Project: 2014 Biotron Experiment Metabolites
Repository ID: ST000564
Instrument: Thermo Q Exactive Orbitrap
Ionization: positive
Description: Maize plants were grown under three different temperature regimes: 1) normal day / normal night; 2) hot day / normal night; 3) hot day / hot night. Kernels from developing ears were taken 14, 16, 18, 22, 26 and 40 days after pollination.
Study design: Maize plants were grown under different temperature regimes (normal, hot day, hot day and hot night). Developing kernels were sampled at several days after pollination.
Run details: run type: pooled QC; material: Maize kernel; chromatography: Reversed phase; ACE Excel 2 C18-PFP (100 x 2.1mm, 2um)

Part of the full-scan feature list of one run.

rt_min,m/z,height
15.70,407.1828,8.0e4
15.70,126.0776,6.1e4
15.71,89.5071,2.3e5
15.72,85.0678,4.6e4
15.72,83.0771,1.1e5
15.73,98.9847,8.5e4
15.73,113.0171,6.3e4
15.74,119.0859,5.5e4
15.75,86.0971,3.0e5
15.75,83.0452,1.0e5
15.75,781.0554,4.5e4
15.75,112.0183,3.3e5
15.75,274.1592,5.0e4
15.76,83.0768,1.1e5
15.76,83.0442,7.0e4
15.76,98.9846,7.6e4
15.77,90.5073,6.1e4
15.79,770.5667,6.6e4
15.80,815.6373,1.7e5
15.80,87.0559,5.5e4
15.80,101.0826,6.5e4
15.82,185.0923,1.7e5
15.82,98.9847,8.4e4
15.84,85.0678,4.6e4
15.84,371.1017,4.4e4
15.85,89.5072,2.8e5
15.85,111.0397,1.6e5
15.85,554.1753,1.5e5
15.86,101.0453,5.9e4
15.87,560.4708,5.1e5
15.87,459.2445,7.1e4
15.88,87.0559,5.1e4
15.89,86.0971,2.2e5
15.90,98.5126,3.2e5
15.90,83.0694,2.3e5
15.90,101.0826,6.6e4
15.90,102.5360,4.5e4
15.91,83.0810,2.1e5
15.91,126.0777,7.0e4
15.91,98.9847,9.5e4
15.91,116.0531,4.2e4
15.92,83.0772,1.2e5
15.92,132.0355,6.2e4
15.92,85.0677,5.3e4
15.93,219.1746,9.4e4
15.94,442.4078,1.3e5
15.94,83.0447,9.9e4
15.94,84.0450,9.5e4
15.94,98.9847,7.2e4
15.95,126.0777,6.9e4
15.95,561.4744,1.8e5
15.95,235.2059,1.8e5
15.96,436.2266,5.6e4
15.96,85.0677,4.5e4
15.97,545.4514,4.3e4
15.97,98.9847,8.7e4
15.97,101.0452,6.7e4
15.97,87.0559,6.2e4
15.98,419.2822,5.0e4
15.99,405.2640,9.6e4
15.99,84.0450,9.6e4
15.99,86.0971,3.8e5
15.99,89.5072,2.8e5
15.99,422.2906,1.5e5
16.00,102.0344,3.7e5
16.00,127.1121,1.2e5
16.00,427.2459,1.2e5
16.00,133.5302,4.6e4
16.02,83.0523,2.0e5
16.02,265.2164,5.5e4
16.02,184.0735,4.6e4
16.04,143.0817,2.6e5
16.04,85.0677,4.4e4
16.04,84.0450,9.8e4
16.05,83.0811,2.3e5
16.05,83.0693,2.0e5
16.05,89.5071,2.6e5
16.06,98.9847,8.8e4
16.06,83.0450,7.8e4
16.06,85.0677,4.3e4
16.07,86.0971,2.4e5
16.08,809.0857,5.2e4
16.09,83.0813,2.2e5
16.09,421.2659,6.6e4
16.10,83.0695,2.1e5
16.10,83.0449,8.9e4
16.11,798.5975,5.1e4
16.11,83.0770,8.6e4
16.11,457.3506,4.8e4
16.12,89.5073,2.4e5
16.12,83.0456,9.2e4
16.12,98.9847,8.9e4
16.12,101.0605,8.7e4
16.13,90.5073,5.6e4
16.14,83.0492,5.3e4
16.14,412.7772,4.4e4
16.14,230.1401,4.3e4
16.15,83.0692,2.8e5
16.15,101.0826,8.4e4
16.16,383.3307,4.4e4
